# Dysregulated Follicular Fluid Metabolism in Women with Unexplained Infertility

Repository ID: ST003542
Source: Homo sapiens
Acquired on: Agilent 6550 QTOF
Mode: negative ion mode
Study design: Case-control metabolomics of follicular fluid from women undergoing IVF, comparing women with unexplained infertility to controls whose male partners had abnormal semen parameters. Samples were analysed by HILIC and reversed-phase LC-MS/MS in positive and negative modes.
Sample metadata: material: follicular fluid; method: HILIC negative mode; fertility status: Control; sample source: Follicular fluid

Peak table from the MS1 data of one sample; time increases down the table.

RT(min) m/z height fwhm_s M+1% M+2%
5.10 861.0272 1.2e3 40 - -
5.10 889.0249 1.2e3 23 - -
5.10 711.0169 1.2e3 87 - -
5.10 701.0169 1.1e3 41 - -
5.10 689.0101 1.1e3 76 - -
5.10 749.0170 1.1e3 52 - -
5.10 661.0093 1.1e3 14 - -
5.10 646.0083 1.0e3 11 - -
5.10 830.0201 1.0e3 70 - -
5.10 596.9988 9.6e2 90 - -
5.10 950.0339 9.6e2 70 - -
5.10 940.0337 9.5e2 37 - -
5.10 673.0165 9.5e2 29 - -
5.10 810.0239 9.5e2 44 - -
5.10 730.0127 9.3e2 13 - -
5.10 838.0313 9.2e2 33 - -
5.10 782.0190 9.0e2 101 - -
5.10 716.0175 8.7e2 66 - -
5.10 549.0013 8.2e2 22 - -
5.14 833.0205 1.2e3 84 - -
5.14 809.0093 1.2e3 116 - -
5.14 663.0125 1.2e3 29 - -
5.14 785.0202 1.2e3 32 - -
5.14 832.0221 1.1e3 50 - -
5.14 687.0111 1.1e3 69 - -
5.14 649.0073 1.1e3 88 - -
5.14 595.0021 1.0e3 32 - -
5.14 812.0254 9.7e2 81 - -
5.14 932.0317 9.7e2 33 - -
5.14 748.0192 9.5e2 41 - -
5.14 718.0184 9.5e2 49 - -
5.14 776.0207 9.4e2 52 - -
5.14 956.0383 9.3e2 40 - -
5.14 744.0214 9.3e2 17 - -
5.14 736.0141 9.0e2 35 - -
5.14 726.0108 8.7e2 20 - -
5.14 615.0087 8.4e2 49 - -
5.14 562.9966 8.0e2 9 - -
5.18 507.3573 1.2e3 10 - -
5.18 839.0215 1.2e3 37 - -
5.18 937.0321 1.2e3 28 - -
5.18 707.0031 1.1e3 8 - -
5.18 740.0250 1.1e3 33 - -
5.18 633.0045 1.0e3 43 - -
5.18 648.0091 7.7e2 21 - -
5.18 560.9943 7.4e2 18 - -
5.19 172.8371 1.3e3 43 - -
5.19 703.0108 1.2e3 112 - -
5.19 809.0229 1.2e3 44 - -
5.19 727.0199 1.2e3 28 - -
5.19 779.0176 1.2e3 30 - -
5.19 860.0301 1.0e3 22 - -
5.19 631.0043 1.0e3 41 - -
5.19 894.0246 1.0e3 83 - -
5.19 824.0300 9.7e2 26 - -
5.19 872.0264 9.7e2 76 - -
5.19 854.0235 9.6e2 60 - -
5.19 743.0159 9.6e2 12 - -
5.19 788.0206 9.3e2 21 - -
5.19 732.0186 9.3e2 25 - -
5.19 908.0307 9.1e2 52 - -
5.19 592.9998 9.0e2 25 - -
5.19 601.0063 8.4e2 22 - -
5.19 996.0379 8.3e2 31 - -
5.19 680.0125 7.6e2 18 - -
5.19 157.8581 7.1e2 11 - -
5.21 821.0196 1.3e3 43 - -
5.21 753.0158 1.2e3 48 77 -
5.21 675.0109 1.1e3 70 - -
5.21 723.0152 1.1e3 80 - -
5.21 899.0263 1.1e3 37 - -
5.21 882.0267 1.0e3 33 - -
5.21 291.0401 9.4e2 26 - -
5.21 800.0231 9.3e2 46 - -
5.21 752.0126 8.8e2 17 - -
5.21 153.0148 8.1e2 12 - -
5.21 569.4643 8.0e2 5 - -
5.21 698.0227 8.0e2 22 - -
5.21 650.0136 7.9e2 22 - -
5.21 573.0082 7.9e2 26 - -
5.21 527.0000 7.8e2 32 - -
5.21 171.0140 7.6e2 17 - -
5.21 571.0013 7.6e2 19 - -
5.23 538.9514 1.4e3 10 - -
5.23 528.2948 1.2e3 19 - -
5.23 887.0193 1.2e3 12 71 -
5.23 790.0212 1.1e3 78 - -
5.23 849.0180 1.0e3 21 - -
5.23 906.0234 1.0e3 69 - -
5.23 834.0372 9.8e2 32 - -
5.23 637.0096 9.4e2 46 - -
5.23 864.0341 9.3e2 21 - -
5.23 615.0001 8.9e2 13 - -
5.23 816.0276 8.6e2 24 - -
5.23 786.0193 8.4e2 28 - -
5.23 585.0102 8.3e2 20 - -
5.23 696.0179 7.9e2 8 - -
5.23 668.0234 7.9e2 22 - -
5.23 577.0091 7.8e2 11 - -
5.26 134.8612 1.7e3 54 - -
5.26 438.9587 1.6e3 12 - -
5.26 761.0126 1.3e3 29 - -
5.26 508.0422 1.3e3 23 - -
5.26 955.0378 1.2e3 12 - -
5.26 223.8332 1.2e3 41 - -
5.26 999.0377 1.1e3 27 - -
5.26 907.0341 1.0e3 21 - -
5.26 621.0055 1.0e3 88 - -
5.26 685.0153 9.9e2 20 - -
5.26 898.0279 9.1e2 26 - -
5.26 770.0230 8.8e2 10 - -
5.26 976.0391 8.7e2 23 - -
5.26 730.0205 8.7e2 21 - -
5.26 823.0154 8.5e2 24 - -
5.26 726.0200 8.5e2 23 - -
5.26 780.0177 8.1e2 46 - -
5.26 826.0245 8.0e2 31 - -
5.31 243.0561 1.6e3 13 - -
5.31 827.0284 1.3e3 20 - -
5.31 811.0219 1.2e3 20 - -
5.31 775.0262 1.1e3 20 - -
5.31 330.9746 1.0e3 12 - -
5.31 627.0077 1.0e3 75 - -
5.31 635.0187 9.8e2 21 - -
5.31 806.0274 9.4e2 21 - -
5.31 720.0140 9.3e2 50 - -
5.31 692.0193 9.0e2 23 - -
5.31 559.0077 8.7e2 21 - -
5.31 900.0339 8.7e2 26 - -
5.31 832.0364 8.6e2 12 - -
5.31 619.0134 8.6e2 14 - -
5.31 552.9960 8.3e2 31 - -
5.31 587.0045 8.3e2 32 - -
5.31 972.0441 8.2e2 32 - -
5.31 597.0072 8.1e2 30 - -
5.31 670.0110 7.8e2 21 - -
5.31 644.0125 7.6e2 31 - -
5.31 672.0194 7.5e2 26 - -
5.31 291.0941 7.4e2 14 - -
5.31 662.0115 7.1e2 18 - -
5.31 417.0656 6.5e2 16 - -
5.37 203.7937 1.5e3 38 - -
5.37 761.0222 1.1e3 30 - -
5.37 993.0244 1.1e3 20 - -
5.37 991.0232 1.0e3 26 - -
5.37 867.0144 9.7e2 12 - -
5.37 818.0218 9.6e2 57 - -
5.37 757.0199 9.2e2 13 - -
5.37 621.0226 8.6e2 19 - -
5.37 724.0197 8.6e2 31 - -
5.37 860.0166 8.4e2 18 - -
5.37 952.0402 8.4e2 21 - -
5.37 555.0111 7.9e2 22 - -
5.37 512.9992 7.2e2 26 - -
5.37 728.0095 6.4e2 15 - -
5.39 184.8713 1.5e3 41 - -
5.39 309.1106 1.4e3 27 - -
5.39 488.9584 1.2e3 18 - -
5.39 699.4823 1.2e3 18 - -
5.39 719.0144 1.2e3 40 - -
5.39 697.0195 1.1e3 21 - -
5.39 791.0281 1.1e3 28 - -
5.39 765.0298 1.1e3 14 - -
5.39 116.9919 1.0e3 25 - -
5.39 607.0066 1.0e3 50 - -
5.39 754.0280 9.8e2 22 - -
5.39 111.0051 9.2e2 13 - -
5.39 617.0159 9.1e2 20 - -
5.39 772.0290 9.1e2 17 - -
5.39 922.0399 8.9e2 12 - -
5.39 547.0042 8.8e2 16 - -
5.39 890.0338 8.6e2 22 - -
5.39 778.0300 8.5e2 22 - -
5.39 639.0169 8.5e2 21 - -
5.39 605.0052 8.4e2 46 - -
5.39 658.0094 8.2e2 30 - -
5.39 130.9886 8.0e2 21 - -
5.39 984.0218 7.8e2 23 - -
5.39 640.0152 6.3e2 19 - -
5.43 909.5334 1.4e3 17 - -
5.43 911.5381 1.2e3 15 77 -
5.43 655.0160 1.1e3 18 - -
5.43 805.0278 1.1e3 9 - -
5.43 671.0179 1.0e3 28 - -
5.43 849.0274 9.1e2 16 - -
5.43 675.0172 8.3e2 15 - -
5.43 557.0097 8.1e2 10 - -
5.43 930.0339 8.0e2 22 - -
5.43 706.0220 7.2e2 10 - -
5.43 914.0291 7.0e2 34 - -
5.43 564.9992 6.6e2 17 - -
5.43 567.0035 6.6e2 26 - -
5.47 821.0287 1.1e3 16 75 -
5.47 712.0193 1.0e3 34 - -
5.47 531.0008 9.0e2 17 - -
5.47 734.0186 9.0e2 65 - -
5.47 768.0271 8.4e2 13 - -
5.47 902.0320 6.9e2 7 - -
5.52 299.9453 1.4e3 44 - -
5.52 911.0182 9.7e2 23 - -
